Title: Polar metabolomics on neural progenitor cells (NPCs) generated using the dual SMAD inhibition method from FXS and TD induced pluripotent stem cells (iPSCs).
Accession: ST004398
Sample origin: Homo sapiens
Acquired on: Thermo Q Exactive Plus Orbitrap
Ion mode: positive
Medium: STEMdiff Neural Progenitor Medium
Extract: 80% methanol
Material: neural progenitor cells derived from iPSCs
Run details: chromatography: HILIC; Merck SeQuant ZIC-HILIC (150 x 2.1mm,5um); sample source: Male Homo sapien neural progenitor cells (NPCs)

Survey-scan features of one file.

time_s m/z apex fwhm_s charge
398 280.162 8.4e4 46 -
398 82.066 8.2e4 13 -
398 83.086 7.5e4 50 -
399 368.166 5.5e5 8 1
399 98.060 3.9e5 18 -
399 319.113 2.2e5 10 -
399 133.101 1.6e5 124 -
399 337.179 1.6e5 17 -
399 116.375 1.5e5 16 -
399 403.232 1.4e5 83 -
399 384.143 1.2e5 10 -
399 279.101 8.4e4 115 -
399 175.119 8.3e4 73 -
399 101.060 7.9e4 54 -
401 116.081 6.1e5 7 -
401 116.032 5.8e5 10 -
401 116.682 4.9e5 8 -
401 215.154 3.1e5 20 -
401 220.093 2.6e5 17 -
401 145.097 1.9e5 117 -
401 434.176 1.7e5 8 -
401 80.050 1.5e5 28 -
401 182.092 1.4e5 23 -
401 188.176 1.4e5 95 -
401 128.082 1.3e5 68 -
401 310.107 1.2e5 7 -
401 234.982 9.7e4 24 -
402 117.076 5.0e5 16 -
402 119.078 2.1e5 14 -
402 71.063 1.6e5 13 -
402 227.048 1.3e5 14 -
402 252.048 9.1e4 14 -
402 205.086 8.3e4 37 -
404 91.055 4.6e5 8 -
404 241.154 3.2e5 14 -
404 174.128 3.0e5 178 -
404 89.079 1.8e5 111 -
404 150.091 8.1e4 7 -
405 219.059 1.8e5 20 -
405 211.105 1.5e5 8 -
405 116.096 1.4e5 7 -
405 148.076 1.3e5 21 -
405 155.154 1.3e5 13 -
405 157.079 1.2e5 17 -
405 109.101 1.1e5 84 -
406 107.061 6.3e5 7 -
406 146.980 5.6e5 9 -
406 203.223 1.8e5 60 -
406 332.331 1.6e5 10 -
406 279.093 1.3e5 27 -
406 142.086 1.0e5 31 -
406 416.373 9.6e4 43 -
406 153.077 9.2e4 31 -
408 147.044 6.6e5 14 1
408 90.092 5.7e5 11 -
408 95.050 2.7e5 14 -
408 363.090 1.5e5 14 -
408 242.019 1.1e5 16 -
408 286.103 9.8e4 13 -
408 177.113 8.2e4 27 -
408 101.035 7.9e4 63 -
408 429.101 6.9e4 10 -
408 190.050 6.8e4 51 -
408 209.069 4.6e4 11 -
409 206.102 1.5e5 17 -
409 121.065 1.3e5 16 -
409 115.466 9.9e4 7 -
409 167.093 9.8e4 47 -
409 102.067 8.7e4 46 -
409 238.180 7.6e4 47 -
409 176.143 6.7e4 60 -
409 95.024 5.5e4 9 -
409 278.211 5.2e4 37 -
409 186.008 5.0e4 24 -
411 248.027 1.8e5 11 -
411 163.075 1.3e5 66 -
411 288.203 1.2e5 16 -
411 223.108 8.7e4 7 -
411 285.069 8.2e4 14 -
411 169.097 6.3e4 13 -
411 284.035 6.0e4 9 -
411 103.087 5.6e4 26 -
411 135.080 5.4e4 9 -
411 175.058 4.8e4 11 -
412 118.065 1.9e5 17 -
412 172.133 1.9e5 131 -
412 153.139 1.4e5 17 -
412 172.169 1.2e5 59 -
412 155.081 8.9e4 61 -
412 149.071 8.4e4 59 -
412 142.061 7.8e4 30 -
412 385.219 7.0e4 9 -
412 85.040 6.8e4 57 -
412 457.190 6.7e4 7 -
412 111.044 6.6e4 16 -
412 105.045 5.6e4 13 -
412 112.112 5.6e4 34 -
414 170.092 1.1e5 48 -
414 134.081 8.2e4 23 -
414 382.876 6.3e4 11 -
